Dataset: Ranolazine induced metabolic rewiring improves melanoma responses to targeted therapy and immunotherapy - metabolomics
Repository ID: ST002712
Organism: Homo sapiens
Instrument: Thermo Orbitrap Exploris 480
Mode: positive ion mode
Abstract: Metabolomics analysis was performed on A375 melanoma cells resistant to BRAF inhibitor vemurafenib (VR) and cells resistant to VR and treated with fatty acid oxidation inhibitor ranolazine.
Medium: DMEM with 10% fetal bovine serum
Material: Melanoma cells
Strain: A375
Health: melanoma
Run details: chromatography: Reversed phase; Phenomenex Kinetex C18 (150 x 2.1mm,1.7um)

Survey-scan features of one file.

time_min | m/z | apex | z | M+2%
2.07 | 524.371 | 4.4e5 | 1 | -
2.07 | 90.008 | 2.6e5 | - | -
2.07 | 149.023 | 2.6e5 | - | -
2.07 | 97.514 | 2.1e5 | - | -
2.07 | 136.022 | 1.8e5 | - | -
2.07 | 223.096 | 1.6e5 | - | -
2.07 | 257.172 | 1.5e5 | - | -
2.07 | 271.191 | 1.0e5 | - | -
2.07 | 110.018 | 1.0e5 | - | -
2.07 | 413.756 | 9.5e4 | - | -
2.07 | 156.991 | 9.0e4 | - | -
2.07 | 764.523 | 8.4e4 | - | -
2.07 | 184.073 | 7.6e4 | - | -
2.07 | 526.314 | 7.1e4 | - | -
2.07 | 167.107 | 6.7e4 | - | -
2.07 | 302.305 | 5.0e5 | - | -
2.07 | 235.190 | 1.9e5 | - | -
2.07 | 91.505 | 1.2e5 | - | -
2.07 | 98.014 | 1.1e5 | - | -
2.07 | 78.505 | 1.0e5 | - | -
2.07 | 183.988 | 8.9e4 | - | -
2.07 | 728.560 | 6.6e4 | - | -
2.07 | 313.274 | 5.4e4 | - | -
2.07 | 117.028 | 5.3e4 | - | -
2.07 | 169.086 | 5.0e4 | - | -
2.08 | 391.284 | 9.3e5 | - | -
2.08 | 343.286 | 6.1e5 | 2 | -
2.08 | 110.071 | 5.2e5 | - | -
2.08 | 763.595 | 3.6e5 | - | -
2.08 | 261.110 | 2.3e5 | - | -
2.08 | 394.242 | 2.0e5 | 2 | -
2.08 | 837.620 | 2.0e5 | - | -
2.08 | 179.093 | 1.8e5 | - | -
2.08 | 269.211 | 1.5e5 | - | -
2.08 | 167.999 | 1.3e5 | - | -
2.08 | 760.549 | 1.1e5 | - | -
2.08 | 81.619 | 8.6e4 | - | -
2.08 | 830.567 | 7.5e4 | - | -
2.08 | 740.523 | 7.4e4 | - | -
2.08 | 272.222 | 7.3e4 | - | -
2.08 | 749.589 | 6.9e4 | - | -
2.08 | 704.559 | 6.4e4 | - | -
2.08 | 738.507 | 5.0e4 | - | -
2.08 | 69.070 | 3.0e5 | - | -
2.08 | 650.439 | 2.8e5 | 1 | -
2.08 | 736.577 | 2.6e5 | 1 | -
2.08 | 771.574 | 1.5e5 | - | -
2.08 | 81.507 | 1.3e5 | - | -
2.08 | 143.143 | 1.2e5 | - | -
2.08 | 239.128 | 9.8e4 | - | -
2.08 | 362.226 | 7.1e4 | - | -
2.08 | 296.146 | 6.4e4 | - | -
2.08 | 87.288 | 5.2e4 | - | -
2.08 | 356.294 | 4.8e4 | - | -
2.09 | 407.756 | 8.5e5 | 2 | -
2.09 | 811.605 | 5.9e5 | - | -
2.09 | 250.178 | 5.8e5 | 1 | -
2.09 | 223.988 | 3.3e5 | - | -
2.09 | 258.279 | 2.2e5 | - | -
2.09 | 352.291 | 2.0e5 | - | -
2.09 | 193.159 | 1.8e5 | - | -
2.09 | 756.553 | 1.4e5 | - | -
2.09 | 116.524 | 1.3e5 | - | -
2.09 | 175.148 | 1.1e5 | - | -
2.09 | 775.605 | 9.9e4 | - | -
2.09 | 500.379 | 9.4e4 | - | -
2.09 | 110.023 | 8.6e4 | - | -
2.09 | 406.758 | 7.5e4 | - | -
2.09 | 518.322 | 6.6e4 | - | -
2.09 | 414.256 | 6.2e4 | - | -
2.09 | 81.047 | 4.7e4 | - | -
2.09 | 406.748 | 4.3e5 | 2 | -
2.09 | 211.169 | 2.7e5 | - | -
2.09 | 526.293 | 1.5e5 | - | -
2.09 | 207.018 | 1.2e5 | - | -
2.09 | 787.038 | 9.9e4 | 2 | -
2.09 | 112.519 | 8.4e4 | - | -
2.09 | 273.091 | 5.9e4 | - | -
2.09 | 709.548 | 4.5e4 | - | -
2.10 | 191.164 | 4.4e5 | - | -
2.10 | 393.740 | 3.7e5 | - | -
2.10 | 420.764 | 3.5e5 | - | -
2.10 | 130.522 | 3.0e5 | - | -
2.10 | 90.008 | 2.9e5 | - | -
2.10 | 766.539 | 1.9e5 | - | -
2.10 | 399.764 | 1.7e5 | 2 | -
2.10 | 431.756 | 1.3e5 | - | -
2.10 | 173.154 | 8.8e4 | - | -
2.10 | 404.170 | 7.2e4 | - | -
2.10 | 259.154 | 6.6e4 | - | -
2.10 | 142.123 | 5.7e4 | - | -
2.10 | 202.180 | 5.7e4 | - | -
2.10 | 133.101 | 5.5e4 | - | -
2.10 | 597.379 | 5.5e4 | - | -
2.10 | 125.096 | 5.2e4 | - | -
2.10 | 207.159 | 5.0e4 | - | -
2.10 | 223.064 | 8.4e5 | - | -
2.10 | 109.023 | 6.9e5 | - | -
2.10 | 835.605 | 2.7e5 | - | -
2.10 | 255.159 | 1.7e5 | - | -
2.10 | 224.063 | 1.4e5 | - | -
2.10 | 87.512 | 1.3e5 | - | -
2.10 | 401.245 | 1.2e5 | 2 | -
2.10 | 82.953 | 1.0e5 | - | -
2.10 | 745.558 | 8.9e4 | - | -
2.10 | 115.112 | 7.7e4 | - | -
2.10 | 862.631 | 7.4e4 | - | -
2.10 | 760.525 | 7.0e4 | - | -
2.10 | 415.763 | 6.9e4 | - | -
2.10 | 796.614 | 6.5e4 | - | -
2.10 | 160.116 | 6.3e4 | - | -
2.10 | 167.143 | 5.1e4 | - | -
2.11 | 369.152 | 4.7e5 | 1 | -
2.11 | 272.258 | 2.8e5 | - | -
2.11 | 705.590 | 1.3e5 | - | -
2.11 | 387.180 | 9.6e4 | - | -
2.11 | 706.594 | 9.2e4 | - | -
2.11 | 227.128 | 5.2e4 | - | -
2.11 | 420.258 | 1.1e5 | - | -
2.11 | 418.186 | 9.0e4 | - | -
2.11 | 285.206 | 5.5e4 | - | -
2.11 | 295.227 | 8.0e5 | 1 | -
2.11 | 279.093 | 3.8e5 | - | -
2.11 | 385.167 | 1.5e5 | - | -
2.11 | 177.164 | 1.1e5 | - | -
2.11 | 195.174 | 1.0e5 | - | -
2.11 | 283.190 | 6.2e4 | - | -
2.11 | 117.102 | 5.0e4 | - | -
2.11 | 348.274 | 4.9e4 | - | -
2.12 | 313.237 | 5.2e5 | 1 | -
2.12 | 277.216 | 1.1e5 | - | -
2.12 | 780.589 | 9.1e4 | 1 | -
2.12 | 774.030 | 8.2e4 | - | -
2.12 | 774.542 | 7.9e4 | - | -
2.12 | 432.258 | 7.2e4 | - | -
2.12 | 267.195 | 6.8e4 | - | -
2.12 | 185.117 | 6.0e4 | - | -
2.12 | 117.028 | 5.0e4 | - | -
2.12 | 752.523 | 4.7e4 | - | -
2.12 | 118.528 | 3.1e5 | - | -
2.12 | 192.138 | 2.7e5 | - | -
2.12 | 419.756 | 2.3e5 | - | -
2.12 | 213.600 | 1.7e5 | - | -
2.12 | 185.154 | 8.5e4 | - | -
2.12 | 237.149 | 7.8e4 | - | -
2.12 | 800.046 | 7.3e4 | 2 | -
2.12 | 215.164 | 7.2e4 | - | -
2.12 | 503.296 | 6.4e4 | - | -
2.12 | 270.316 | 6.0e4 | - | -
2.12 | 327.215 | 5.3e4 | - | -
2.12 | 381.330 | 4.7e4 | - | -
2.12 | 274.201 | 4.2e4 | - | -
2.13 | 110.522 | 1.0e6 | - | -
2.13 | 111.092 | 6.9e5 | - | -
2.13 | 836.617 | 4.4e5 | - | -
2.13 | 153.113 | 3.9e5 | - | -
2.13 | 155.129 | 3.1e5 | - | -
2.13 | 88.509 | 2.7e5 | - | -
2.13 | 99.014 | 2.2e5 | - | -
2.13 | 68.993 | 1.6e5 | - | -
2.13 | 757.559 | 1.5e5 | - | -
2.13 | 432.764 | 1.0e5 | - | -
2.13 | 197.154 | 9.9e4 | - | -
2.13 | 130.098 | 9.6e4 | - | -
2.13 | 181.122 | 8.4e4 | - | -
2.13 | 128.082 | 7.7e4 | - | -
2.13 | 764.523 | 6.6e4 | - | -
2.13 | 798.540 | 6.5e4 | - | -
2.13 | 239.164 | 6.3e4 | - | -
2.13 | 572.437 | 6.3e4 | - | -
2.13 | 357.301 | 6.0e4 | - | -
2.13 | 133.079 | 5.4e4 | - | -
2.13 | 413.266 | 5.0e4 | - | -
2.13 | 184.073 | 4.5e4 | - | -
2.13 | 130.533 | 4.7e5 | - | -
2.13 | 421.266 | 2.1e5 | - | -
2.13 | 372.311 | 1.1e5 | - | -
2.13 | 773.529 | 1.0e5 | - | -
2.13 | 772.078 | 8.6e4 | - | -
2.13 | 418.280 | 7.3e4 | - | -
2.13 | 484.384 | 6.8e4 | - | -
2.13 | 440.358 | 6.5e4 | - | -
2.13 | 179.129 | 6.4e4 | - | -
2.13 | 179.064 | 5.6e4 | - | -
2.13 | 285.298 | 5.4e4 | - | -
2.13 | 764.598 | 5.0e4 | - | -
2.13 | 90.067 | 4.6e4 | - | -
2.14 | 293.232 | 2.2e5 | - | -
2.14 | 400.748 | 1.7e5 | - | -
2.14 | 225.149 | 9.4e4 | - | -
2.14 | 558.421 | 9.2e4 | - | -
2.14 | 299.183 | 2.0e5 | - | -
2.14 | 315.214 | 1.4e5 | - | -
2.14 | 277.201 | 1.3e5 | - | -
2.14 | 676.455 | 1.3e5 | - | -
2.14 | 415.261 | 1.2e5 | - | -
2.14 | 310.259 | 1.1e5 | - | -
2.14 | 241.180 | 6.4e4 | - | -
2.14 | 414.255 | 5.5e4 | - | -
2.14 | 433.265 | 5.4e4 | - | -
